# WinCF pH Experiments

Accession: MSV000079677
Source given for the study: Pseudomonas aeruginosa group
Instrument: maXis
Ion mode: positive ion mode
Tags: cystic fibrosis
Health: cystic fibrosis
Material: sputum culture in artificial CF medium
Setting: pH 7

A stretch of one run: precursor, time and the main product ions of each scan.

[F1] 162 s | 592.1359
m/z: 81.0302,95.0227,112.0502,136.0607,137.0649,152.0551,161.0603,174.0326,189.0839,192.0798,200.9901,216.0846,232.0811,256.1147,272.0742,307.1202,314.0725,327.0962,332.0734,335.0932,342.9843,345.0432,374.1932,386.0184,405.1948,412.0386,425.0733,426.0648,443.0851,452.6898,468.1810,492.0738,501.3463,510.0777,527.2651,590.2975
int: 0.140,0.129,0.244,1.000,0.142,0.415,0.305,0.140,0.138,0.178,0.122,0.237,0.149,0.126,0.144,0.126,0.269,0.135,0.185,0.124,0.129,0.138,0.126,0.160,0.190,0.138,0.488,0.169,0.115,0.138,0.199,0.406,0.124,0.135,0.147,0.323

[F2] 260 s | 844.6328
m/z: 104.1046,136.0770,140.0640,231.1310,281.1387,293.1565,302.1552,304.1696,331.1023,504.1048,514.8685,571.2806,613.8160,623.4918,657.9857,667.5398,684.3768,721.9299,733.8948,743.7065,748.2344,758.8311,769.3865,769.4250,807.9860,814.8715,818.3706,830.5219,830.9402,835.5707,838.8607,839.6899,842.3532,842.4760,843.1225,844.6207
int: 0.213,0.193,0.181,0.224,0.181,0.165,0.193,0.169,0.216,0.197,0.216,0.252,0.185,0.185,0.303,0.177,0.264,0.240,0.165,0.244,0.189,0.181,0.169,0.185,0.284,0.291,0.244,0.307,0.272,0.228,0.240,0.315,0.256,0.386,1.000,0.713

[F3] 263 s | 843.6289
m/z: 154.1200,170.0642,215.1438,247.1348,258.1036,295.1579,305.2453,375.2012,402.2471,408.0848,466.2431,488.2934,505.9455,518.0354,519.4388,574.8688,590.0184,607.0829,618.9785,630.3604,641.5137,664.8106,676.4598,713.9781,786.4013,809.2073,817.9217,818.1906,822.1169,835.1804,837.0829,839.3444,839.6614,840.8253,840.9118,843.6268
int: 0.129,0.122,0.150,0.109,0.136,0.206,0.132,0.148,0.192,0.132,0.150,0.120,0.109,0.136,0.148,0.106,0.122,0.127,0.125,0.212,0.139,0.141,0.118,0.127,0.132,0.118,0.141,0.164,0.155,0.111,0.127,0.166,0.125,0.120,0.132,1.000

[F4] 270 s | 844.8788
m/z: 129.1032,142.1063,157.0880,167.0884,310.0041,322.2320,389.0100,451.2188,465.2261,472.0812,483.0888,488.3020,510.2646,541.3243,548.0884,551.8830,558.2192,559.0273,584.5650,618.0487,697.1611,802.0246,805.3607,809.7385,828.5924,834.7951,836.3005,838.0087,839.3961,842.4741,842.7166,843.1146,843.1593,843.1745,843.2648,843.3777
int: 0.215,0.196,0.219,0.381,0.204,0.196,0.250,0.219,0.227,0.208,0.285,0.346,0.208,0.208,0.196,0.235,0.231,0.223,0.235,0.215,0.192,0.200,0.296,0.227,0.239,0.246,0.231,0.246,0.223,0.204,0.277,0.666,0.246,0.381,0.323,1.000

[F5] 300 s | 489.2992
m/z: 118.0852,181.1394,206.0491,213.0846,223.0496,225.0074,226.8868,245.2168,249.1451,252.2232,265.1772,290.8978,299.0846,331.2124,332.2212,334.9332,337.8169,344.7463,347.1866,349.1449,356.7932,358.2177,371.1502,381.9698,389.1359,411.2352,413.2612,415.2923,431.2740,431.3152,434.2430,470.2914,472.3019,483.2597,487.2839,489.2982
int: 0.224,0.253,0.300,0.218,0.218,0.253,0.288,0.323,0.312,0.294,0.212,0.206,0.359,0.212,0.247,0.306,0.212,0.206,0.388,0.376,0.341,0.229,0.253,0.235,0.229,0.282,0.259,0.335,0.206,0.241,0.300,0.382,0.312,0.253,0.229,1.000

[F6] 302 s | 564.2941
m/z: 86.0930,87.0975,105.0764,150.9678,159.1578,175.1515,196.0691,200.1399,209.0933,213.1666,214.7883,235.1711,255.1263,261.1882,264.1809,283.1088,293.2282,304.2148,309.1999,319.2397,321.2375,335.2169,337.2546,338.2518,342.1823,353.2212,405.2428,412.2850,412.8794,413.2902,428.2489,430.2939,467.3158,504.2624,505.2634,506.2765
int: 0.129,0.142,0.140,0.110,0.125,0.112,0.142,0.144,0.138,0.114,0.168,0.116,0.125,0.133,0.133,0.131,0.178,0.120,0.112,0.178,0.114,0.138,0.409,0.114,0.120,0.120,0.114,1.000,0.123,0.320,0.120,0.335,0.129,0.157,0.198,0.125

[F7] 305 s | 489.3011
m/z: 110.0695,121.0652,152.1031,165.1286,182.9605,223.1267,234.9576,249.1482,256.0288,263.2385,268.9355,273.1736,282.1797,291.0062,293.1056,312.1569,318.1134,335.1331,337.1777,337.2434,338.9832,339.0711,355.1241,355.2178,358.9138,383.2878,396.2694,397.1246,412.2434,413.2646,413.3298,415.3002,431.2696,452.2708,471.2940,489.3079
int: 0.324,0.238,0.310,0.219,0.229,0.362,0.262,0.195,0.333,0.257,0.367,0.219,0.233,0.205,0.248,0.272,0.229,0.238,0.195,0.205,0.214,0.243,0.200,0.238,0.210,0.233,0.210,0.243,0.195,0.595,0.243,0.195,0.186,0.200,0.352,1.000

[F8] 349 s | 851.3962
m/z: 101.0666,119.0875,152.1375,184.0727,207.1147,282.8881,297.1660,304.2218,328.8962,337.2290,365.1470,402.1636,417.2634,423.1146,437.1941,438.1913,445.2852,453.1594,471.1190,484.2390,487.3190,540.2801,541.2277,549.4884,556.9806,605.5414,609.2695,632.9585,744.0487,756.8234,808.0025,808.0522,808.9814,809.0211,809.2811,812.7513
int: 0.086,0.088,0.075,0.097,0.077,0.138,0.084,0.106,0.097,0.084,0.097,0.100,0.086,0.079,1.000,0.192,0.077,0.145,0.088,0.084,0.099,0.142,0.090,0.086,0.090,0.097,0.090,0.097,0.081,0.086,0.079,0.111,0.086,0.102,0.082,0.077

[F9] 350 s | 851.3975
m/z: 184.0727,195.1323,230.1562,237.2210,243.7343,246.7538,264.2620,265.2711,265.7765,303.1445,313.2820,337.2473,337.2765,353.1044,359.1062,370.3542,383.1168,437.1935,438.2000,438.2704,439.1885,469.7567,470.9853,472.0601,535.2925,542.3290,549.4860,566.1237,570.6400,577.0827,577.5154,587.1301,623.2938,802.8588,807.9880,808.9929
int: 0.194,0.112,0.110,0.127,0.125,0.118,0.097,0.097,0.093,0.093,0.102,0.114,0.118,0.114,0.116,0.099,0.108,1.000,0.368,0.118,0.116,0.104,0.114,0.114,0.169,0.097,0.102,0.099,0.131,0.095,0.137,0.118,0.095,0.112,0.131,0.171

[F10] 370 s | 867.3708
m/z: 313.2740,437.1889,453.1674,453.2366,453.2732,454.1704,454.2890,454.9415,455.1672,456.1745,603.5369
int: 0.031,0.045,1.000,0.025,0.022,0.268,0.028,0.025,0.132,0.028,0.023

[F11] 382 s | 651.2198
m/z: 84.0780,124.0826,164.1926,197.0976,220.1498,265.1770,269.9146,282.2786,311.1185,315.1848,335.2146,337.1028,337.1846,338.1055,339.1006,339.1409,347.1237,348.1652,357.1426,358.2818,365.1352,367.3116,375.1476,393.3115,399.1398,415.2277,437.1924,438.1956,473.1834,479.2654,545.2494,553.2435,553.4211,590.9415,591.9373,649.4329
int: 0.124,0.140,0.118,0.124,0.105,0.099,0.136,0.166,0.105,0.099,0.172,1.000,0.105,0.268,0.150,0.112,0.112,0.132,0.107,0.107,0.118,0.130,0.132,0.103,0.118,0.114,0.258,0.142,0.118,0.114,0.105,0.105,0.107,0.107,0.160,0.107

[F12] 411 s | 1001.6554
m/z: 90.0872,104.1039,140.0711,184.0727,184.1158,185.0769,310.1024,365.2305,372.1657,481.3079,482.3533,485.2563,486.2094,501.2439,502.2608,503.3021,505.3332,518.3297,522.3062,522.3541,522.4453,523.3071,523.3566,524.2773,524.3511,525.2587,525.3361,544.3396,546.3568,562.3084,563.2468,564.5213,568.3344,638.5367,702.4832,706.5405
int: 0.070,0.073,0.075,0.344,0.067,0.149,0.063,0.060,0.068,0.072,0.061,0.118,0.061,0.064,0.080,0.073,0.077,0.102,0.085,1.000,0.064,0.075,0.474,0.082,0.147,0.065,0.073,0.353,0.077,0.077,0.090,0.061,0.072,0.072,0.075,0.065

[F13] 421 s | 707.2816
m/z: 170.0772,180.9147,184.0732,184.1104,195.1072,237.1138,254.2983,263.2321,281.7158,296.0294,297.2379,298.3116,319.1886,331.3413,339.2882,341.2562,349.1634,349.2470,363.2212,365.1370,365.1936,366.1360,366.3026,367.2477,368.3131,370.2240,393.2088,405.1679,428.2163,437.2055,482.2158,493.2388,514.3052,544.4927,563.5189,565.5350
int: 0.056,0.058,0.282,0.061,0.076,0.057,0.058,0.058,0.070,0.065,0.059,0.061,0.070,0.059,0.070,0.078,0.060,0.078,0.075,1.000,0.063,0.248,0.061,0.059,0.074,0.059,0.071,0.088,0.059,0.074,0.060,0.060,0.059,0.057,0.063,0.150

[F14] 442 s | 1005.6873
m/z: 104.1075,183.0977,184.0756,203.2509,217.1106,337.2801,341.3098,380.3243,396.2419,420.0901,464.3122,482.3250,487.7930,492.8107,498.3466,506.3481,522.3538,523.3607,524.2751,524.3714,524.4813,525.3733,526.2946,526.3778,527.3702,528.5074,546.3528,547.3419,591.5792,606.2361,664.0781,705.4051,727.8014,837.9461,861.4882,912.5387
int: 0.036,0.038,0.037,0.045,0.048,0.038,0.087,0.035,0.039,0.048,0.041,0.069,0.038,0.044,0.036,0.036,0.059,0.039,0.051,1.000,0.047,0.177,0.105,0.112,0.037,0.043,0.050,0.042,0.040,0.040,0.035,0.039,0.042,0.036,0.038,0.037

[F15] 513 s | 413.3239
m/z: 81.0741,86.0968,93.0681,95.0845,97.0996,101.0687,109.0646,116.0678,123.0793,124.9995,125.0565,125.0965,151.0436,151.1438,161.1301,178.1290,184.0746,184.0998,199.1205,217.0990,217.1606,225.1417,265.2130,277.6967,290.2406,293.3033,298.1917,310.3127,313.1730,319.3167,340.2804,347.3312,373.2404,375.2923,384.3045,413.3219
int: 0.121,0.116,0.091,0.113,0.099,0.091,0.094,0.084,0.123,0.116,0.084,0.085,0.115,0.097,0.111,0.087,0.193,0.099,0.087,0.091,0.103,0.103,0.089,0.091,0.087,0.109,0.082,0.084,0.108,0.089,0.085,0.133,0.082,0.101,0.097,1.000

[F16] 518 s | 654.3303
m/z: 103.0426,115.0933,123.1234,124.0867,147.1160,163.2058,200.9169,209.0905,219.1743,258.2762,264.2675,267.1199,277.1272,278.8639,299.3151,319.2492,323.1859,337.0202,350.2119,350.7663,372.2906,373.3134,387.1934,393.0876,394.0854,469.1216,525.1832,526.1862,528.2791,581.2432,582.2489,583.2516,637.3054,637.4108,638.3058,651.4404
int: 0.053,0.039,0.044,0.062,0.044,0.047,0.056,0.039,0.042,0.039,0.040,0.105,0.039,0.041,0.044,0.049,0.152,0.048,0.038,0.038,0.040,0.047,0.054,0.148,0.046,0.076,0.175,0.104,0.038,1.000,0.295,0.100,0.642,0.042,0.234,0.039

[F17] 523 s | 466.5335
m/z: 105.0662,121.0653,138.8458,140.0657,160.9887,166.8599,176.0497,179.1066,181.0966,188.1130,189.0029,201.0944,207.0461,216.0897,235.1223,240.2644,242.2823,251.2549,259.2770,266.1816,271.2420,291.1386,294.2298,298.9265,309.2699,312.3262,323.1822,350.3085,367.3801,374.2279,380.0066,405.4790,406.3401,434.3715,447.2883,466.5337
int: 0.063,0.054,0.063,0.061,0.067,0.069,0.063,0.059,0.054,0.054,0.061,0.062,0.055,0.057,0.055,0.054,0.101,0.063,0.054,0.062,0.055,0.054,0.055,0.060,0.056,0.060,0.053,0.058,0.062,0.054,0.062,0.067,0.054,0.056,0.054,1.000

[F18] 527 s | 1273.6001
m/z: 184.0779,286.3117,345.6546,364.2660,366.1350,417.3483,421.2640,421.3089,444.3206,455.2476,512.1997,539.8224,540.2751,550.5297,581.2357,584.2768,590.4384,632.4780,636.5338,637.3041,637.3747,638.3064,639.3107,640.3166,646.3508,653.5317,659.2968,676.4750,703.5738,725.5448,821.6550,837.6866,856.4249,878.6907,901.2183,1273.5934
int: 0.035,0.026,0.026,0.026,0.061,0.026,0.031,0.035,0.033,0.032,0.031,0.042,0.031,0.031,0.121,0.035,0.036,0.027,0.026,1.000,0.041,0.427,0.083,0.032,0.031,0.039,0.044,0.028,0.028,0.045,0.031,0.028,0.031,0.028,0.026,0.045

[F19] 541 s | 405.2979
m/z: 95.0822,101.0767,121.0610,125.0721,145.1271,147.1143,149.0227,151.1145,161.1326,177.1302,182.0825,183.0817,184.0692,207.1578,211.2057,230.1593,231.1374,258.0879,266.1429,276.2676,283.2562,285.3006,313.2505,328.2695,334.2571,334.3043,339.2354,347.1646,359.2759,360.3542,377.3030,385.3340,385.3613,403.2907,403.3207,405.3003
int: 0.392,0.316,0.345,0.339,0.339,0.427,0.380,0.310,0.327,0.304,1.000,0.281,0.637,0.327,0.345,0.363,0.357,0.386,0.456,0.339,0.357,0.292,0.304,0.357,0.374,0.287,0.327,0.333,0.287,0.368,0.310,0.567,0.327,0.345,0.667,0.491

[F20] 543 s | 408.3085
m/z: 77.0358,82.0633,95.0878,108.0405,119.0861,124.0848,132.0494,132.0883,135.1142,137.0768,141.0689,151.0949,152.9994,153.0953,155.0965,164.1060,165.1108,173.0899,178.1218,183.0932,185.0884,185.2261,187.1425,192.1399,200.9986,206.1547,209.1250,221.1741,228.1041,250.1775,251.1731,257.1243,261.1048,264.2682,282.2834,284.2640
int: 0.385,0.307,0.313,0.637,0.480,0.357,0.318,0.447,0.352,0.302,0.329,0.302,0.290,0.352,0.302,0.341,0.380,0.329,0.575,0.374,0.296,0.329,0.413,0.430,0.313,0.335,0.391,0.933,0.413,1.000,0.346,0.296,0.335,0.514,0.307,0.313

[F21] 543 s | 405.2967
m/z: 94.0274,95.0828,96.0876,97.0310,103.0507,109.0501,111.1148,113.0932,137.1296,164.0525,164.1646,178.1263,193.1271,195.0900,206.1490,220.1674,229.1561,233.1878,250.1784,252.2422,260.2446,263.1194,263.1581,264.2702,276.2411,284.2631,296.3067,299.2807,359.2894,360.3223,363.2390,377.2180,377.3840,390.3329,403.2754,405.2969
int: 0.245,0.241,0.245,0.285,0.269,0.309,0.293,0.233,0.257,0.241,0.233,0.434,0.317,0.225,0.249,0.253,0.229,0.245,1.000,0.225,0.257,0.221,0.221,0.281,0.273,0.265,0.309,0.225,0.225,0.225,0.221,0.233,0.233,0.241,0.221,0.301

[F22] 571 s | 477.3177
m/z: 95.0833,107.0499,109.1029,112.0871,121.1027,130.0628,138.0599,159.1103,163.1195,165.1182,165.1619,205.2026,207.0262,207.1720,211.0497,238.1190,243.1761,251.1227,255.2027,264.0553,309.1651,330.2496,339.2898,349.3159,369.2763,370.3045,417.3025,417.3414,419.3539,420.3715,457.3712,463.3978,475.3404,475.4442,475.8121,477.3219
int: 0.570,0.753,0.635,0.548,0.645,0.570,0.721,0.624,0.624,0.721,0.505,0.624,0.505,0.775,0.613,0.581,0.624,0.721,0.516,0.645,0.538,0.602,0.635,0.592,1.000,0.538,0.505,0.785,0.635,0.581,0.527,0.624,0.570,0.592,0.570,0.548

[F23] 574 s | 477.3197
m/z: 77.0375,95.0498,103.0425,107.1013,117.0528,118.0441,125.0831,126.1324,136.1211,139.1129,147.1141,151.1436,166.0942,181.1180,184.0782,203.1800,208.1114,209.0904,220.0877,226.2434,227.1053,229.2372,233.1391,236.2147,255.2501,263.2754,271.1633,325.2365,363.3183,379.1815,417.3050,419.3461,462.4437,474.4988,475.3629,477.3166
int: 0.850,0.414,0.407,0.514,0.428,0.371,0.586,0.471,0.414,0.407,0.479,0.600,0.664,0.479,0.471,0.486,0.428,0.371,0.386,0.493,0.414,0.407,0.379,0.379,0.421,0.371,0.364,0.436,0.379,0.529,0.850,0.693,0.479,0.400,1.000,0.893

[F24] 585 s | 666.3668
m/z: 93.0680,138.0575,149.0298,163.1523,167.0962,169.2098,223.0494,237.1688,244.1781,251.2328,261.9468,264.2691,265.2709,271.2055,273.1322,279.1161,282.2828,283.2593,286.3044,335.1771,363.2842,363.3373,427.4145,433.1555,452.4613,509.1876,510.1919,522.4899,565.2495,566.2552,621.3090,622.3127,622.4005,623.3108,664.4706,666.3634
int: 0.126,0.234,0.137,0.119,0.130,0.119,0.137,0.134,0.119,0.130,0.132,0.326,0.126,0.247,0.124,0.217,0.136,0.211,0.279,0.326,0.136,0.143,0.126,0.175,0.126,0.397,0.183,0.151,0.418,0.126,1.000,0.595,0.143,0.324,0.139,0.198

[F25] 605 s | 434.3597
m/z: 77.0533,86.0958,93.0700,95.0828,105.0689,111.0436,121.0938,123.0308,127.1078,132.1007,139.0755,139.0966,149.1281,156.1430,158.1164,165.1288,183.0706,187.1438,193.1161,194.9936,225.1566,230.0176,235.2444,268.1801,277.2829,310.3022,312.3224,323.1860,329.1201,361.2832,361.3285,389.2930,431.1736,432.1794,432.2269,432.3503
int: 0.518,0.573,0.618,0.637,0.609,0.518,0.546,0.627,0.500,1.000,0.536,0.500,0.564,0.500,0.473,0.473,0.509,0.509,0.500,0.818,0.663,0.700,0.627,0.564,0.482,0.509,0.491,0.464,0.609,0.500,0.509,0.473,0.846,0.955,0.473,0.509

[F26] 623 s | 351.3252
m/z: 55.0019,88.0742,91.0559,93.0719,97.0643,102.0897,107.0540,107.0808,111.0834,116.1128,124.9977,125.0565,126.0030,144.1378,149.1367,152.0762,153.1248,158.1463,161.0947,167.0963,169.1220,184.0697,189.1150,207.1749,209.1164,209.1883,242.2470,247.1724,253.1143,262.2483,284.2939,284.3411,296.1458,305.2525,331.1714,331.3091
int: 0.048,0.059,0.045,0.048,0.083,0.064,0.048,0.045,0.046,0.044,0.090,0.045,0.047,0.062,0.043,0.053,0.046,0.048,0.091,0.046,0.048,0.048,0.048,0.057,0.052,0.048,0.060,0.047,0.047,0.081,1.000,0.048,0.048,0.048,0.053,0.049

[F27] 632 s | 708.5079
m/z: 110.0737,123.1125,124.9956,165.0928,173.1290,183.2187,184.0727,185.0752,207.1232,273.9100,277.2196,286.3555,292.2372,305.3078,340.2892,343.2787,416.0175,429.2368,495.2634,496.2602,533.5045,551.3240,552.3329,564.4991,565.5490,566.5656,574.7305,607.3920,608.3935,645.5225,663.4512,664.4594,665.4587,705.5596,706.4695,706.5681
int: 0.054,0.052,0.091,0.060,0.052,0.056,1.000,0.110,0.057,0.052,0.057,0.057,0.054,0.059,0.051,0.051,0.053,0.051,0.133,0.059,0.059,0.328,0.120,0.098,0.067,0.066,0.056,0.254,0.247,0.076,0.257,0.092,0.106,0.076,0.075,0.059

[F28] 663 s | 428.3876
m/z: 86.1005,88.0742,89.0582,94.0641,116.0678,119.0874,124.1202,133.1023,147.1118,165.0905,166.0983,175.1161,177.0906,179.1786,181.1610,186.0631,191.1127,198.1400,202.1332,203.1065,211.0526,217.1665,226.2496,247.2475,258.1869,289.2188,307.3260,312.8390,324.3214,325.1508,360.3731,393.3747,425.2109,426.2650,426.4615,428.3868
int: 0.106,0.139,0.122,0.106,0.120,0.141,0.158,0.122,0.102,0.106,0.158,0.149,0.149,0.191,0.114,0.158,0.112,0.166,0.127,0.205,0.106,0.120,0.106,0.114,0.112,0.102,0.137,0.114,0.315,0.110,0.114,0.102,0.104,0.114,0.207,1.000

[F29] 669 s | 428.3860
m/z: 77.0376,107.0809,109.1021,132.1021,137.1028,145.1056,151.0828,157.1581,159.1154,163.1526,167.0630,178.0602,190.1417,198.2214,200.2302,201.0693,206.1949,207.1007,208.1634,214.0871,219.1925,226.2534,227.2016,229.1082,247.2383,272.9343,283.2798,288.1450,311.2854,315.1992,361.3778,369.2498,395.4080,410.4299,425.7565,428.3886
int: 0.122,0.111,0.199,0.145,0.124,0.149,0.149,0.156,0.122,0.131,0.134,0.140,0.154,0.226,0.145,0.136,0.111,0.118,0.124,0.274,0.122,0.109,0.149,0.106,0.118,0.138,0.140,0.136,0.113,0.113,0.111,0.113,0.131,0.115,0.115,1.000

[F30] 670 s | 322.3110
m/z: 95.0849,97.0468,98.0579,106.0794,107.0830,109.1042,110.0614,111.0458,124.0782,125.0967,133.0978,149.1007,161.0949,161.1328,188.1487,192.1452,194.1563,197.0923,205.1544,205.9837,213.1226,213.1633,240.1201,241.1409,251.2364,252.1162,258.2159,275.1951,279.0900,279.1265,292.2560,299.0507,303.1692,305.2177,320.1808,322.3114
int: 0.091,0.103,0.077,0.116,0.089,0.116,0.116,0.073,0.094,0.105,0.093,0.105,0.068,0.114,0.075,0.080,0.082,0.127,0.086,0.096,0.077,0.080,0.078,0.100,0.093,0.086,0.086,0.080,0.098,0.082,0.071,0.086,0.075,0.091,0.080,1.000

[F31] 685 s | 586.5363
m/z: 86.0930,124.0825,125.0796,128.0822,132.1011,135.1142,135.1419,165.1159,235.2443,262.1111,265.2679,269.2455,299.3156,302.2972,306.7581,307.3098,307.3536,308.2947,309.1616,309.2997,311.2903,325.3189,326.3199,327.2689,327.3121,334.2206,337.3409,350.1895,394.3410,417.3447,444.3504,454.9088,527.4342,543.4916,568.5526,584.5970
int: 0.075,0.043,0.064,0.042,0.055,0.049,0.042,0.048,0.045,0.057,0.041,0.046,0.060,0.057,0.042,0.318,0.053,1.000,0.042,0.086,0.077,0.407,0.120,0.047,0.054,0.046,0.051,0.058,0.059,0.049,0.044,0.045,0.042,0.052,0.042,0.091

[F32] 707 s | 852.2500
m/z: 149.0433,184.0377,184.0707,223.0638,224.0640,281.0478,285.0041,297.0833,298.0772,299.0613,300.0584,341.0167,342.0138,343.0323,355.0684,356.0688,357.0685,358.0689,359.0287,360.0268,361.0288,371.0992,372.1006,373.0974,374.0987,375.0818,429.0878,430.0909,431.0869,433.0870,445.1195,446.1196,447.1148,503.1006,504.1114,850.6725
int: 0.076,0.065,0.076,0.363,0.129,0.191,0.074,0.088,0.083,0.245,0.081,0.072,0.070,0.068,1.000,0.367,0.204,0.106,0.180,0.084,0.064,0.790,0.227,0.292,0.108,0.071,0.303,0.101,0.092,0.089,0.192,0.148,0.115,0.081,0.111,0.146

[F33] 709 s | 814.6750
m/z: 44.9646,95.0518,111.1211,125.0032,141.1059,145.0768,150.8214,151.0460,166.0829,177.1382,184.0723,185.0770,186.0739,207.9924,239.1022,252.2681,253.2713,264.2679,265.2712,281.0458,282.2795,323.2968,361.2461,445.3442,604.6044,616.6071,618.6030,618.7615,622.6045,634.6177,635.6140,636.6099,706.5305,774.9111,796.6545,797.6607
int: 0.118,0.159,0.123,0.107,0.106,0.106,0.099,0.112,0.097,0.119,1.000,0.225,0.109,0.187,0.183,0.133,0.118,0.730,0.138,0.100,0.157,0.133,0.107,0.109,0.109,0.381,0.168,0.114,0.099,0.254,0.126,0.097,0.102,0.104,0.111,0.161

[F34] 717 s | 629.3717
m/z: 118.0896,124.0836,147.1190,153.0879,181.1582,248.1767,250.0403,264.2733,281.2457,321.3125,336.3208,367.3346,367.3650,375.2747,403.2811,425.3461,432.3812,449.4730,521.6797,552.3135,560.5660,585.4938,588.5906,589.5603,592.0148,609.5740,626.4841,626.5217,626.5910,626.6506,627.4620,627.5278,627.5624,627.6124,627.7585,629.3702
int: 0.116,0.148,0.106,0.106,0.102,0.100,0.168,0.240,0.098,0.100,0.120,0.128,0.126,0.110,0.104,0.126,0.120,0.104,0.128,0.106,0.120,0.100,0.104,0.128,0.116,0.108,0.102,0.118,0.128,0.134,0.104,0.202,0.182,0.144,0.132,1.000

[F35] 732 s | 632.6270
m/z: 112.0913,118.0896,124.0856,125.0699,130.0810,135.1211,143.0797,149.0130,153.0886,249.2425,250.2503,252.2664,264.2669,282.2727,283.2562,319.2284,326.3347,331.1461,338.3398,352.1900,378.3036,389.2733,436.3874,491.3294,511.5189,586.4899,588.3929,616.5762,616.6340,620.0626,629.4280,629.5292,630.4792,630.5386,630.6180,632.6231
int: 0.203,0.179,0.147,0.171,0.159,0.177,0.165,0.162,0.197,0.156,0.318,0.291,1.000,0.215,0.162,0.226,0.185,0.179,0.177,0.150,0.153,0.159,0.174,0.165,0.159,0.200,0.168,0.179,0.185,0.159,0.185,0.241,0.156,0.171,0.159,0.177

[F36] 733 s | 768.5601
m/z: 62.9477,101.0666,111.1190,120.9636,139.1505,143.0892,147.0033,179.9749,183.2134,184.0728,185.0731,186.0820,208.1402,263.1419,291.2336,333.3599,341.3002,361.2641,362.2839,384.3278,389.3007,418.2670,451.3291,452.4574,457.3287,478.3259,483.5527,491.4219,624.4977,625.5099,627.5351,628.5310,645.0281,656.6410,709.5085,710.5161
int: 0.155,0.128,0.298,0.137,0.143,0.139,0.132,0.132,0.119,1.000,0.126,0.115,0.155,0.113,0.141,0.121,0.159,0.177,0.113,0.139,0.143,0.124,0.115,0.115,0.113,0.135,0.124,0.146,0.124,0.168,0.411,0.258,0.135,0.132,0.137,0.161

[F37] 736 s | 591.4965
m/z: 123.1146,137.1319,141.0988,179.2024,207.1234,221.1567,262.2482,264.2688,280.2631,307.2216,307.3110,308.2988,310.3145,323.3086,325.3160,326.3293,348.1392,373.0330,408.3099,412.3607,440.4871,448.4957,463.3934,475.3091,481.2474,487.7229,497.4197,503.4765,524.5848,529.4197,529.4611,531.4718,589.3768,589.4411,589.4791,591.4949
int: 0.219,0.187,0.187,0.190,0.190,0.178,0.200,0.478,0.178,0.178,0.255,0.423,0.452,0.181,0.390,0.219,0.226,0.210,0.194,0.219,0.213,0.194,0.200,0.200,0.187,0.178,0.197,0.245,0.236,0.487,0.403,0.468,0.268,0.536,0.652,1.000

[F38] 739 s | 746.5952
m/z: 97.0663,104.1027,107.0829,111.1149,117.0938,124.0856,164.0111,166.1111,173.1266,175.1464,184.0736,185.0766,186.0794,212.1978,221.9617,237.7757,239.2062,267.2674,269.2489,271.2030,308.2927,309.1653,312.3155,339.2876,351.2470,375.3442,580.5312,603.5372,605.5464,606.5567,607.5595,683.4974,686.5181,742.6925,744.6097,746.6052
int: 0.062,0.064,0.064,0.053,0.069,0.072,0.067,0.057,0.061,0.053,1.000,0.133,0.063,0.056,0.065,0.048,0.062,0.056,0.048,0.058,0.060,0.049,0.073,0.061,0.054,0.054,0.051,0.123,0.268,0.142,0.056,0.050,0.062,0.064,0.072,0.135

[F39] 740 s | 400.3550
m/z: 101.0428,101.0788,107.0912,108.0809,116.0701,120.9803,123.1148,124.0842,127.1100,133.1025,135.0520,149.1418,153.1250,171.0821,172.1161,182.0506,187.1087,192.1811,213.0850,237.1357,247.2572,259.1627,259.1911,263.2327,264.2786,269.1513,269.1905,284.2544,289.1617,304.7045,319.2724,347.2971,352.4330,363.3154,388.1804,400.3560
int: 0.082,0.091,0.078,0.142,0.078,0.098,0.117,0.124,0.082,0.113,0.131,0.122,0.122,0.120,0.113,0.076,0.080,0.080,0.078,0.122,0.113,0.078,0.106,0.093,0.138,0.107,0.097,0.086,0.118,0.115,0.091,0.084,0.122,0.095,0.100,1.000

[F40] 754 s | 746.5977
m/z: 83.9487,95.0849,148.1046,161.0928,161.8982,164.0120,183.9543,184.0733,184.1138,184.8316,185.0791,227.2046,267.2761,288.2396,303.2627,308.2896,312.3051,341.2991,369.3569,390.2666,432.3528,482.5222,538.4943,549.8316,551.4548,603.5388,605.5497,605.6237,606.5541,608.2209,628.5264,649.5553,675.6523,728.5696,743.6248,746.5990
int: 0.054,0.069,0.051,0.057,0.049,0.062,0.064,1.000,0.097,0.048,0.177,0.059,0.059,0.062,0.058,0.062,0.058,0.048,0.059,0.064,0.056,0.058,0.050,0.066,0.052,0.133,0.290,0.069,0.268,0.063,0.058,0.049,0.051,0.052,0.080,0.174

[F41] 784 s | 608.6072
m/z: 83.0898,93.0682,95.0849,101.0697,109.0981,129.0945,133.0887,140.0878,161.1328,169.1972,177.1168,181.0488,184.0757,211.2406,242.2566,268.3008,281.2848,282.2741,282.3205,287.2381,300.3136,305.2980,313.2930,337.2295,364.2138,492.5337,502.5006,508.5469,509.5472,533.7582,537.4984,541.3395,590.6156,605.6108,606.4210,606.4755
int: 0.661,0.476,0.436,0.766,0.508,0.436,0.484,0.387,0.516,0.427,0.403,0.427,0.516,0.492,0.532,0.444,0.484,0.468,0.444,0.411,0.468,0.403,0.403,0.395,0.524,0.387,0.419,0.645,1.000,0.581,0.484,0.484,0.444,0.436,0.541,0.411

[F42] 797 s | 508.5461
m/z: 102.0865,123.1147,130.1218,166.1035,170.0593,175.1070,184.0726,192.8787,202.8857,207.0578,223.1004,231.0741,239.9970,241.0667,242.2874,243.9145,247.1883,248.9446,249.1245,261.0760,270.3232,282.3153,284.2953,286.3123,341.1685,343.8246,371.0817,376.2305,392.8428,429.2293,433.2623,436.2756,441.4601,460.1560,493.5706,508.5463
int: 0.083,0.095,0.115,0.081,0.078,0.106,0.113,0.099,0.097,0.127,0.125,0.145,0.085,0.078,0.101,0.081,0.080,0.110,0.099,0.097,0.113,0.104,0.087,0.085,0.078,0.104,0.078,0.083,0.090,0.088,0.080,0.097,0.085,0.095,0.095,1.000
